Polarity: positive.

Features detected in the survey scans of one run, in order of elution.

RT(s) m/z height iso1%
1006 619.592 2.7e1 -
1006 626.179 2.5e1 -
1006 521.473 2.1e1 -
1006 547.492 1.9e1 -
1006 685.447 1.8e1 -
1006 380.325 1.7e1 -
1006 359.232 1.3e1 -
1007 604.577 5.0e1 -
1007 648.639 4.5e1 -
1007 406.322 3.7e1 -
1007 510.495 3.3e1 -
1007 615.555 2.6e1 -
1007 613.168 2.3e1 -
1007 335.281 1.2e1 -
1007 568.571 5.2e1 -
1007 624.192 4.8e1 57
1007 674.641 4.1e1 -
1007 536.512 3.7e1 57
1007 586.503 2.7e1 -
1007 217.107 2.5e1 -
1007 661.622 2.0e1 -
1007 583.505 1.9e1 -
1008 560.510 3.1e1 -
1008 663.450 1.9e1 -
1008 410.352 1.3e1 -
1008 124.091 1.1e1 -
1008 581.447 1.1e1 -
1008 612.177 4.5e1 -
1008 593.572 4.3e1 -
1008 385.294 3.6e1 -
1008 692.707 3.1e1 -
1008 573.510 2.4e1 -
1008 507.456 2.3e1 -
1009 620.600 5.9e1 -
1009 554.554 4.2e1 -
1009 496.470 3.0e1 -
1009 217.101 2.7e1 -
1009 522.485 2.7e1 -
1009 668.602 2.6e1 -
1009 637.628 2.3e1 -
1009 576.535 4.3e1 -
1009 574.520 3.5e1 -
1009 559.488 1.9e1 -
1009 129.986 1.8e1 -
1009 513.517 1.3e1 -
1010 414.267 5.3e1 -
1010 644.609 4.0e1 -
1010 630.587 3.8e1 -
1010 595.584 3.5e1 -
1010 504.451 1.8e1 -
1010 598.522 2.6e1 -
1010 652.688 1.9e1 -
1011 313.239 4.1e1 -
1011 581.573 3.3e1 -
1011 764.511 2.3e1 -
1011 670.611 2.1e1 -
1011 698.635 1.8e1 -
1011 661.653 1.6e1 -
1011 746.575 1.2e1 -
1011 927.270 1.2e1 -
1011 590.559 5.2e1 -
1011 562.526 4.8e1 -
1011 567.555 3.8e1 -
1011 313.231 3.6e1 -
1011 589.536 3.2e1 -
1011 129.989 2.2e1 -
1012 599.519 3.3e1 -
1012 705.523 2.9e1 -
1012 520.487 2.2e1 -
1012 730.691 1.6e1 -
1012 693.559 1.4e1 -
1012 576.546 4.7e1 -
1012 660.627 4.5e1 -
1012 676.659 3.5e1 -
1012 585.506 2.2e1 -
1012 751.496 1.7e1 -
1012 729.590 1.5e1 -
1013 634.615 5.1e1 -
1013 646.618 5.1e1 -
1013 510.490 3.2e1 -
1013 629.533 2.7e1 -
1013 671.623 1.4e1 -
1013 500.517 1.1e1 -
1013 618.584 5.6e1 -
1013 605.425 3.1e1 -
1013 621.601 2.9e1 -
1013 537.505 2.7e1 -
1013 407.324 1.6e1 -
1014 536.513 4.2e1 -
1014 489.356 2.8e1 -
1014 696.651 2.0e1 -
1014 685.435 1.5e1 -
1014 601.524 3.4e1 -
1014 617.579 2.7e1 -
1014 545.482 2.1e1 -
1014 473.354 1.9e1 -
1014 556.553 1.7e1 -
1014 327.238 1.4e1 -
1015 540.543 3.7e1 -
1015 414.276 3.5e1 -
